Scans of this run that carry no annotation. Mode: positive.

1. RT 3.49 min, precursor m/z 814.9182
(171.074;41)
(213.086;54)
(226.153;76)
(246.179;32)
(284.122;63)
(286.136;88)
(342.166;37)
(355.158;54)
(373.170;33)
(383.187;39)
(456.206;51)
(471.327;90)
(474.212;29)
(578.814;37)
(629.335;31)
(642.389;34)
(773.432;46)
(814.919;100)

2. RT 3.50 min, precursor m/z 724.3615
(120.078;45)
(129.101;100)
(155.079;28)
(186.123;43)
(217.082;16)
(240.095;15)
(243.145;14)
(245.076;16)
(260.193;25)
(283.174;84)
(284.176;14)
(317.217;14)
(331.159;14)
(414.268;61)
(415.265;16)
(435.686;14)
(444.193;15)
(724.361;95)

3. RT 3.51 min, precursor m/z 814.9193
(129.100;67)
(171.075;55)
(173.053;36)
(201.122;53)
(213.085;43)
(226.154;89)
(229.079;50)
(284.121;89)
(286.137;90)
(343.123;46)
(355.158;85)
(355.195;45)
(373.170;48)
(383.187;46)
(456.206;100)
(471.327;95)
(578.310;50)
(814.914;96)

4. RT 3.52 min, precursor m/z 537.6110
(104.054;35)
(110.071;62)
(115.085;54)
(129.100;100)
(136.075;39)
(145.096;30)
(155.081;38)
(173.091;28)
(175.094;27)
(185.087;32)
(187.108;35)
(197.126;33)
(201.120;38)
(202.082;55)
(218.110;27)
(249.119;39)
(314.165;28)
(480.221;28)

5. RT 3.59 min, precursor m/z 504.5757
(102.052;28)
(114.052;18)
(129.099;100)
(130.083;14)
(136.072;20)
(171.072;15)
(181.056;12)
(199.067;14)
(213.081;16)
(219.073;33)
(226.113;10)
(227.062;9)
(230.144;17)
(233.090;9)
(245.070;17)
(247.069;13)
(250.112;9)
(310.169;11)

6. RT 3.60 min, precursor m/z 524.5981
(110.068;39)
(120.078;29)
(129.098;100)
(130.099;15)
(131.078;16)
(136.071;32)
(173.122;15)
(183.108;19)
(201.081;17)
(201.118;54)
(212.094;15)
(213.082;31)
(226.114;18)
(226.151;37)
(229.113;16)
(235.113;20)
(240.128;27)
(284.116;30)

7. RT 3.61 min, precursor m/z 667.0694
(129.097;85)
(143.112;36)
(144.060;20)
(159.070;28)
(171.105;18)
(187.064;32)
(189.079;28)
(199.063;20)
(215.094;19)
(217.073;29)
(227.057;100)
(240.124;23)
(245.066;47)
(258.098;31)
(286.093;35)
(288.108;31)
(316.102;96)
(387.136;26)

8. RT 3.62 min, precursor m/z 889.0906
(129.096;8)
(187.064;6)
(199.062;4)
(227.057;26)
(228.060;4)
(245.067;24)
(258.098;6)
(286.092;5)
(288.107;21)
(289.111;5)
(298.090;5)
(316.101;100)
(317.106;11)
(369.125;5)
(387.136;60)
(388.140;12)
(486.200;9)
(889.091;10)

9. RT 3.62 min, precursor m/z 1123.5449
(129.096;100)
(130.100;7)
(147.109;9)
(183.139;8)
(209.086;8)
(226.109;47)
(240.124;12)
(244.121;27)
(344.109;9)
(355.150;14)
(373.162;13)
(387.171;9)
(533.236;15)
(544.184;8)
(656.337;8)
(757.363;8)
(786.296;8)
(1123.548;31)

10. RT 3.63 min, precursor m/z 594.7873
(102.050;12)
(120.076;8)
(129.097;100)
(130.100;8)
(141.095;9)
(183.143;8)
(185.086;11)
(195.105;13)
(198.114;10)
(205.091;8)
(207.101;9)
(213.079;14)
(216.128;11)
(226.108;26)
(230.102;10)
(240.124;18)
(244.117;16)
(569.232;8)

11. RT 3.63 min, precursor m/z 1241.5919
(129.096;82)
(136.058;9)
(226.109;29)
(226.149;12)
(227.111;10)
(240.122;17)
(244.121;42)
(313.178;12)
(373.160;17)
(452.183;10)
(465.659;9)
(491.187;12)
(1102.305;11)
(1168.821;11)
(1215.063;12)
(1233.282;13)
(1236.250;9)
(1241.587;100)

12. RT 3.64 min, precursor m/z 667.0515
(129.093;81)
(143.108;41)
(144.055;19)
(159.065;27)
(187.059;32)
(189.074;28)
(199.057;25)
(215.088;19)
(217.067;29)
(227.051;100)
(240.118;24)
(245.060;36)
(247.112;18)
(258.091;25)
(286.084;30)
(288.099;28)
(316.093;83)
(387.125;31)

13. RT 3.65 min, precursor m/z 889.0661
(129.092;21)
(189.075;7)
(201.108;10)
(227.051;40)
(240.120;11)
(245.060;37)
(258.092;11)
(286.082;7)
(288.099;21)
(304.093;11)
(316.093;100)
(317.096;14)
(373.110;7)
(387.126;67)
(388.131;8)
(486.187;15)
(487.193;8)
(889.073;12)

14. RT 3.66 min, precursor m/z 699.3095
(120.073;16)
(129.093;14)
(174.047;8)
(175.106;14)
(187.058;11)
(227.052;18)
(235.092;14)
(240.117;8)
(245.060;9)
(245.109;19)
(258.091;8)
(259.076;8)
(286.086;9)
(289.066;19)
(316.094;27)
(387.126;8)
(409.193;31)
(697.253;100)

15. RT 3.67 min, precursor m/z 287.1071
(92.046;9)
(108.039;60)
(109.042;11)
(130.009;12)
(156.003;51)
(157.005;11)
(180.071;29)
(198.028;93)
(199.034;100)
(200.035;13)
(212.041;50)
(213.050;66)
(216.036;54)
(217.043;11)
(239.063;37)
(240.069;12)
(256.066;16)
(287.106;43)

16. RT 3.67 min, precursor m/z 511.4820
(102.048;20)
(110.065;44)
(115.080;13)
(129.095;30)
(130.057;13)
(132.073;15)
(136.068;43)
(157.125;15)
(159.084;100)
(175.110;44)
(186.113;16)
(209.092;15)
(266.111;15)
(287.119;17)
(304.146;25)
(417.225;40)
(488.259;26)
(489.264;15)

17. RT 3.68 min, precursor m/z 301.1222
(110.064;17)
(179.063;9)
(180.071;39)
(186.028;15)
(190.090;9)
(198.027;100)
(199.033;31)
(200.031;9)
(208.099;9)
(212.043;48)
(213.049;13)
(215.029;14)
(226.059;12)
(238.058;15)
(239.065;57)
(240.067;21)
(256.066;34)
(301.121;88)

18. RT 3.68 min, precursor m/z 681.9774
(110.065;29)
(129.096;65)
(130.059;13)
(132.072;13)
(136.068;17)
(159.083;100)
(160.087;15)
(175.111;19)
(186.112;15)
(209.090;14)
(217.069;12)
(226.102;23)
(227.094;16)
(258.095;14)
(326.158;12)
(439.713;12)
(488.260;13)
(617.297;12)

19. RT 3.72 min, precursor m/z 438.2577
(110.073;100)
(120.082;26)
(129.103;75)
(141.067;19)
(143.119;20)
(155.083;15)
(157.098;26)
(171.115;20)
(171.151;73)
(181.111;17)
(186.089;59)
(199.147;21)
(209.106;26)
(228.138;46)
(257.129;30)
(266.166;48)
(299.175;15)
(310.180;25)

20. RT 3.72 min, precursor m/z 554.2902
(110.072;100)
(120.083;31)
(129.104;60)
(130.087;31)
(136.075;48)
(166.065;22)
(175.118;26)
(186.127;29)
(195.091;27)
(201.126;36)
(204.136;36)
(217.139;24)
(237.127;79)
(240.143;25)
(265.122;36)
(285.139;37)
(341.194;27)
(363.179;25)

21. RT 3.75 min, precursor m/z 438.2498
(110.070;100)
(120.078;16)
(129.102;79)
(143.117;34)
(157.096;17)
(171.111;22)
(171.148;81)
(181.107;41)
(183.110;20)
(186.086;63)
(192.074;22)
(199.142;23)
(209.102;30)
(228.133;36)
(257.123;27)
(266.159;46)
(299.168;17)
(310.174;22)

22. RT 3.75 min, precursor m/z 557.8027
(102.054;21)
(110.072;28)
(129.101;100)
(130.101;22)
(136.061;19)
(136.075;58)
(152.055;34)
(157.059;18)
(169.132;25)
(171.109;22)
(173.127;19)
(187.141;31)
(201.121;31)
(203.100;21)
(213.090;33)
(237.132;25)
(337.196;19)
(440.251;20)

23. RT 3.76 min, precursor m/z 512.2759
(127.084;32)
(129.101;100)
(136.074;31)
(155.080;57)
(159.089;24)
(185.092;25)
(195.112;22)
(197.126;22)
(199.106;22)
(200.137;25)
(201.123;31)
(213.090;34)
(226.118;44)
(242.127;19)
(258.148;23)
(271.150;20)
(286.145;19)
(330.161;26)

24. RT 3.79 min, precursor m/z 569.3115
(120.079;3)
(129.101;14)
(136.074;5)
(141.102;2)
(155.078;4)
(159.094;3)
(171.075;2)
(173.128;3)
(198.123;2)
(201.121;4)
(217.082;2)
(226.155;3)
(227.103;3)
(228.130;2)
(235.106;3)
(240.130;3)
(256.138;2)
(569.313;100)

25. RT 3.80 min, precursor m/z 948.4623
(129.101;6)
(133.059;7)
(143.116;6)
(187.069;8)
(215.102;6)
(217.081;9)
(227.065;32)
(245.076;22)
(258.108;8)
(286.101;7)
(288.117;22)
(298.103;6)
(301.149;15)
(316.112;100)
(317.117;15)
(387.149;58)
(388.151;16)
(486.216;7)

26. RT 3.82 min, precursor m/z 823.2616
(102.056;12)
(114.053;13)
(129.101;100)
(159.075;9)
(185.090;9)
(187.071;10)
(195.111;9)
(209.094;9)
(213.088;12)
(215.137;9)
(226.118;30)
(230.150;13)
(244.128;17)
(245.129;15)
(254.143;10)
(327.198;13)
(387.144;10)
(569.261;12)

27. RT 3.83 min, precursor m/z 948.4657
(129.101;8)
(133.059;7)
(169.095;5)
(187.071;10)
(215.101;5)
(217.081;6)
(227.065;34)
(228.067;6)
(245.075;30)
(258.108;9)
(286.102;7)
(288.117;16)
(301.148;14)
(316.113;100)
(317.117;16)
(387.150;55)
(388.153;12)
(486.219;9)

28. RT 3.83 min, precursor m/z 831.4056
(129.101;26)
(131.117;34)
(133.059;16)
(187.071;15)
(201.086;27)
(225.121;25)
(227.064;37)
(242.149;100)
(245.076;20)
(288.116;24)
(313.185;20)
(316.112;45)
(360.139;17)
(387.151;37)
(581.292;19)
(652.328;14)
(672.277;17)
(831.405;25)

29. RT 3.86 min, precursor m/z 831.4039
(110.072;31)
(129.100;100)
(131.117;40)
(133.060;29)
(136.073;49)
(187.071;32)
(201.085;49)
(225.121;29)
(227.064;35)
(242.147;77)
(311.170;26)
(313.186;51)
(316.114;64)
(387.150;39)
(411.243;35)
(494.222;32)
(780.386;28)
(831.406;41)

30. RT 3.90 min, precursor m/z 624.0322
(331.952;2)
(393.970;4)
(413.974;2)
(415.970;2)
(455.986;3)
(475.993;3)
(477.988;5)
(540.005;11)
(558.016;5)
(622.029;100)

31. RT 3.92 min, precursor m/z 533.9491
(110.072;47)
(120.078;31)
(129.101;100)
(136.074;53)
(141.103;35)
(159.087;31)
(175.117;68)
(185.164;57)
(186.123;23)
(213.160;22)
(227.102;33)
(244.164;29)
(266.121;27)
(269.120;25)
(284.124;36)
(304.161;47)
(417.243;61)
(488.278;29)

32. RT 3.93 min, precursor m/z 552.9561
(110.071;18)
(120.079;38)
(129.101;100)
(136.074;18)
(159.073;14)
(177.102;14)
(187.105;33)
(188.107;15)
(201.123;23)
(213.086;22)
(215.101;17)
(218.149;26)
(226.153;48)
(227.102;21)
(315.200;55)
(316.203;15)
(329.143;22)
(390.211;14)

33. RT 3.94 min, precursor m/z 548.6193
(110.070;20)
(120.080;56)
(129.101;100)
(136.073;22)
(141.062;16)
(141.100;17)
(159.092;23)
(187.106;37)
(195.111;15)
(200.137;15)
(201.121;16)
(215.101;17)
(218.150;17)
(226.117;19)
(226.154;40)
(235.109;21)
(315.201;36)
(372.188;19)

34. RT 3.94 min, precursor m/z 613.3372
(110.071;7)
(126.054;7)
(129.101;17)
(136.074;13)
(143.116;4)
(155.080;5)
(187.108;5)
(195.087;4)
(201.121;11)
(213.084;6)
(217.078;4)
(225.101;5)
(226.126;4)
(226.151;5)
(235.105;4)
(253.090;4)
(441.199;4)
(613.338;100)

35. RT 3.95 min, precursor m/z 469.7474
(110.070;70)
(120.079;100)
(121.078;16)
(129.101;39)
(130.084;13)
(142.085;14)
(159.092;14)
(169.097;13)
(185.094;14)
(187.106;36)
(201.123;19)
(226.156;25)
(231.116;18)
(237.132;24)
(242.112;17)
(244.127;15)
(280.138;48)
(393.225;25)

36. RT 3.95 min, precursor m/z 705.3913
(110.070;57)
(129.100;73)
(136.074;55)
(141.101;43)
(155.082;57)
(157.096;44)
(168.100;47)
(186.122;55)
(199.107;62)
(203.120;100)
(212.100;69)
(231.115;98)
(244.124;43)
(245.076;50)
(340.162;62)
(443.218;48)
(533.798;72)
(534.300;48)

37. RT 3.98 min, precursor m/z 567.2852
(102.053;39)
(110.071;59)
(120.080;48)
(129.100;100)
(133.057;38)
(136.074;49)
(147.117;49)
(159.075;81)
(173.126;37)
(181.105;40)
(187.070;62)
(187.108;32)
(197.128;57)
(215.098;31)
(215.137;85)
(219.075;31)
(237.133;47)
(370.169;37)

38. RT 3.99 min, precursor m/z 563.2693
(102.051;26)
(110.068;66)
(120.078;38)
(129.098;56)
(136.071;25)
(159.072;100)
(171.106;24)
(185.089;25)
(187.066;53)
(209.098;82)
(209.134;45)
(215.133;26)
(216.091;68)
(237.129;35)
(287.128;46)
(308.163;33)
(370.162;83)
(441.196;28)

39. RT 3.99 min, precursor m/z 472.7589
(110.069;35)
(120.077;55)
(129.063;30)
(129.101;44)
(143.112;45)
(169.128;59)
(175.114;34)
(197.122;46)
(201.119;31)
(214.111;36)
(231.108;31)
(242.142;36)
(245.121;30)
(248.129;36)
(259.172;30)
(331.196;30)
(428.249;100)
(429.248;39)

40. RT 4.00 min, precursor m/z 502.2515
(110.068;23)
(120.078;52)
(129.099;100)
(130.082;22)
(136.071;45)
(139.082;22)
(147.108;26)
(152.051;24)
(187.103;43)
(197.123;27)
(201.118;27)
(207.109;51)
(209.088;24)
(213.081;31)
(226.114;39)
(226.148;28)
(244.124;32)
(276.162;22)

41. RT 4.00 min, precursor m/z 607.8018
(102.052;36)
(110.071;28)
(120.078;24)
(129.097;100)
(136.072;31)
(138.063;23)
(159.086;29)
(185.084;23)
(187.104;48)
(200.130;28)
(201.117;24)
(217.077;68)
(226.114;23)
(226.149;24)
(227.094;26)
(243.126;24)
(387.139;27)
(529.281;22)

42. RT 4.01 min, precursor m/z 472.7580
(110.068;43)
(115.080;31)
(120.078;56)
(129.099;65)
(143.114;29)
(169.129;59)
(171.111;27)
(175.113;44)
(187.101;26)
(197.124;41)
(201.119;29)
(215.106;34)
(215.135;26)
(232.131;28)
(242.143;36)
(254.142;30)
(314.176;28)
(428.252;100)

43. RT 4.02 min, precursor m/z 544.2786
(102.051;32)
(110.068;31)
(120.077;84)
(129.099;100)
(136.072;61)
(159.070;27)
(167.075;24)
(177.094;26)
(183.144;30)
(185.126;29)
(187.105;36)
(187.140;22)
(201.118;27)
(213.082;43)
(215.098;29)
(217.077;27)
(226.150;46)
(315.193;39)

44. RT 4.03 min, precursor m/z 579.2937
(110.068;48)
(120.077;48)
(129.098;100)
(136.071;54)
(155.078;30)
(159.086;23)
(173.051;20)
(187.103;53)
(215.099;70)
(226.149;96)
(235.112;39)
(272.114;20)
(283.138;18)
(302.126;28)
(325.214;28)
(387.141;39)
(472.265;50)
(473.268;32)

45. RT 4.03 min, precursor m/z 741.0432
(110.066;64)
(120.078;34)
(126.050;30)
(129.098;100)
(136.071;70)
(185.086;73)
(197.122;30)
(201.119;29)
(214.115;31)
(216.093;31)
(217.079;46)
(228.128;34)
(241.075;31)
(256.123;61)
(327.158;70)
(343.154;39)
(399.196;42)
(741.050;39)

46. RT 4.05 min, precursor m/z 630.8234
(110.070;60)
(120.079;55)
(129.066;40)
(129.102;100)
(136.074;60)
(159.091;44)
(185.090;47)
(187.141;29)
(188.069;68)
(199.179;76)
(205.095;34)
(207.121;54)
(213.086;44)
(226.154;33)
(284.121;34)
(381.170;31)
(479.722;29)
(567.241;33)

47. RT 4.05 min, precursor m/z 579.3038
(102.055;38)
(110.070;66)
(120.079;88)
(129.102;98)
(136.073;64)
(145.059;33)
(155.081;38)
(166.060;33)
(169.135;32)
(173.091;60)
(187.106;68)
(215.100;48)
(226.154;100)
(227.104;39)
(235.116;74)
(283.141;39)
(325.224;34)
(446.271;34)

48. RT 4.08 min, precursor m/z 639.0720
(110.070;100)
(129.101;55)
(155.080;21)
(159.091;30)
(169.094;25)
(181.098;20)
(183.148;31)
(185.087;29)
(195.113;22)
(201.121;29)
(226.153;24)
(231.096;23)
(249.095;18)
(267.108;32)
(371.169;20)
(586.266;20)
(603.293;29)
(605.287;18)

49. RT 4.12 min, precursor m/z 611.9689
(110.070;29)
(120.080;18)
(129.101;7)
(130.085;6)
(136.075;19)
(147.112;7)
(166.059;15)
(192.100;7)
(195.086;6)
(207.123;11)
(235.118;28)
(237.122;100)
(238.125;14)
(246.179;6)
(265.116;26)
(382.184;6)
(497.213;6)
(589.328;7)

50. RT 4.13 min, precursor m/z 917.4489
(120.080;21)
(129.100;25)
(207.123;15)
(235.118;44)
(237.122;100)
(238.127;22)
(246.180;21)
(265.118;65)
(266.118;15)
(357.211;15)
(382.182;17)
(412.185;19)
(589.330;16)
(663.835;17)
(711.860;82)
(712.356;51)
(712.860;24)
(917.453;85)

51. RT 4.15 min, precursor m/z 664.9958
(110.071;31)
(120.079;86)
(129.101;41)
(171.074;31)
(185.093;20)
(189.085;37)
(199.069;23)
(201.121;24)
(207.112;26)
(213.086;50)
(226.155;52)
(284.123;72)
(320.122;24)
(471.328;37)
(578.806;20)
(622.028;100)
(642.392;35)
(649.278;22)

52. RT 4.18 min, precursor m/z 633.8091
(103.056;10)
(110.070;20)
(120.079;100)
(129.101;38)
(136.073;12)
(141.101;10)
(152.055;9)
(159.091;23)
(175.117;40)
(213.083;12)
(229.115;11)
(235.110;16)
(261.119;16)
(263.100;20)
(290.144;10)
(332.122;10)
(389.214;14)
(633.811;12)

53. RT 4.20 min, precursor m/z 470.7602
(103.053;7)
(120.080;100)
(121.082;10)
(129.101;14)
(130.085;10)
(147.112;11)
(171.111;18)
(181.097;10)
(185.091;6)
(199.106;7)
(207.112;13)
(230.149;6)
(233.164;23)
(234.167;6)
(248.159;17)
(282.144;9)
(349.206;10)
(446.260;31)

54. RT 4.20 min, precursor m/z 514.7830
(110.068;50)
(120.079;26)
(127.048;25)
(129.102;93)
(136.074;61)
(173.056;20)
(187.106;92)
(193.097;19)
(213.086;33)
(215.101;46)
(226.152;100)
(227.099;21)
(235.119;34)
(246.180;21)
(272.127;23)
(302.129;24)
(343.233;70)
(357.248;24)

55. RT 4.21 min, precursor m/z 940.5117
(110.071;18)
(120.076;23)
(129.101;24)
(136.071;16)
(152.052;29)
(155.080;26)
(169.096;23)
(171.112;17)
(215.136;20)
(229.112;18)
(233.163;18)
(266.142;16)
(330.176;22)
(357.182;16)
(446.256;42)
(593.323;17)
(671.306;16)
(940.511;100)

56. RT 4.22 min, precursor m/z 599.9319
(110.072;42)
(129.100;79)
(169.098;23)
(173.125;26)
(183.077;21)
(183.147;39)
(197.124;24)
(201.122;100)
(213.086;56)
(226.113;27)
(226.154;37)
(229.119;29)
(245.081;22)
(256.164;25)
(272.126;36)
(283.169;23)
(306.145;22)
(529.285;25)

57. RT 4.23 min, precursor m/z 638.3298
(110.068;41)
(120.080;60)
(129.103;100)
(136.073;59)
(155.080;62)
(169.131;49)
(183.147;87)
(186.122;62)
(187.106;48)
(199.110;38)
(201.087;52)
(201.122;83)
(202.126;43)
(217.082;38)
(226.118;36)
(270.142;37)
(274.139;49)
(302.149;47)

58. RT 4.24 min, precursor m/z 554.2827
(110.071;69)
(120.079;93)
(129.101;100)
(136.074;58)
(141.100;31)
(155.079;45)
(156.075;31)
(159.094;31)
(167.083;27)
(181.107;33)
(187.106;51)
(201.123;55)
(223.151;30)
(226.151;36)
(251.147;27)
(288.130;37)
(343.157;33)
(351.214;28)

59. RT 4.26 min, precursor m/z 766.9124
(110.070;22)
(171.110;11)
(173.127;100)
(174.130;11)
(183.147;25)
(195.072;12)
(201.121;74)
(202.122;11)
(211.143;16)
(212.100;14)
(226.077;15)
(228.167;11)
(243.108;23)
(272.160;30)
(275.172;14)
(325.185;33)
(373.208;33)
(453.243;39)

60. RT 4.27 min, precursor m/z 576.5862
(110.070;53)
(120.079;96)
(129.101;100)
(130.048;47)
(141.061;41)
(152.055;56)
(171.079;41)
(183.110;51)
(185.055;62)
(185.127;65)
(187.105;43)
(203.068;59)
(213.085;36)
(226.153;56)
(231.059;42)
(256.163;54)
(344.142;69)
(500.165;38)

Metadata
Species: Homo sapiens
Acquired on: maXis
Preparation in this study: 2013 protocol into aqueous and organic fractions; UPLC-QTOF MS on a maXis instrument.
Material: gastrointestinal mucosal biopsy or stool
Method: aqueous extract, maXis
Title: Human dataset
Accession: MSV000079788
